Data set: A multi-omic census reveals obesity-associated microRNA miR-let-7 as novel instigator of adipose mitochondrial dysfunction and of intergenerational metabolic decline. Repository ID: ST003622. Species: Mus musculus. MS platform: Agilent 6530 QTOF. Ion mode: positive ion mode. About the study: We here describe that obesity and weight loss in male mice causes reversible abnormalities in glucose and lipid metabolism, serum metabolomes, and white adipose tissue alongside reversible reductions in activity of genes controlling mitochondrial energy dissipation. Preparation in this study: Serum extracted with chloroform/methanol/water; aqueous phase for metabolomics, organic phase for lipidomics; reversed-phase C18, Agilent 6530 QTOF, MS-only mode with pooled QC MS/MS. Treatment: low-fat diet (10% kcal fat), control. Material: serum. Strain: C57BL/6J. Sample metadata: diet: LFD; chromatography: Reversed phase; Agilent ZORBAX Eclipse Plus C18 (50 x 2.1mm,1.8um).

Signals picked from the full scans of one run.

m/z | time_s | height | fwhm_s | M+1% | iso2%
497.341 | 429 | 3.0e3 | 7 | 29 | -
434.337 | 429 | 1.4e3 | 4 | - | -
330.265 | 430 | 2.5e3 | 5 | - | -
365.139 | 430 | 2.1e3 | 4 | 25 | -
340.362 | 430 | 1.2e3 | 5 | - | -
458.277 | 430 | 1.1e3 | 11 | - | -
998.690 | 430 | 7.4e2 | 10 | - | -
273.167 | 430 | 7.1e2 | 4 | - | -
340.358 | 430 | 1.7e3 | 19 | - | -
258.243 | 430 | 1.3e3 | 7 | - | -
186.981 | 430 | 7.5e2 | 11 | - | -
443.307 | 431 | 1.7e3 | 11 | - | -
899.456 | 431 | 7.0e2 | 3 | - | -
447.345 | 431 | 1.3e3 | 12 | - | -
182.189 | 431 | 1.1e3 | 10 | - | -
831.424 | 432 | 1.0e3 | 6 | - | -
455.311 | 432 | 9.3e2 | 7 | - | -
925.529 | 432 | 7.2e2 | 5 | - | -
831.414 | 432 | 9.0e2 | 4 | - | -
178.122 | 432 | 7.9e2 | 5 | - | -
135.003 | 432 | 7.5e2 | 15 | - | -
267.171 | 432 | 1.3e3 | 5 | - | -
920.568 | 432 | 1.1e3 | 3 | - | -
319.224 | 432 | 8.8e2 | 8 | - | -
399.249 | 433 | 1.7e3 | 3 | - | -
485.188 | 433 | 1.4e3 | 5 | - | -
458.282 | 433 | 1.2e3 | 7 | - | -
261.130 | 434 | 9.8e2 | 3 | - | -
501.167 | 434 | 9.1e2 | 10 | - | -
122.052 | 434 | 2.8e3 | 2 | - | -
417.298 | 434 | 1.7e3 | 20 | 27 | -
484.379 | 434 | 1.3e3 | 3 | 43 | -
901.418 | 435 | 1.7e3 | 5 | - | -
422.325 | 435 | 1.4e3 | 12 | - | -
400.301 | 435 | 8.6e2 | 2 | - | -
488.352 | 435 | 8.4e2 | 3 | - | -
121.170 | 435 | 8.1e2 | 15 | - | -
445.314 | 435 | 1.2e3 | 2 | - | -
917.399 | 435 | 7.4e2 | 4 | 46 | -
440.358 | 435 | 2.9e3 | 3 | - | -
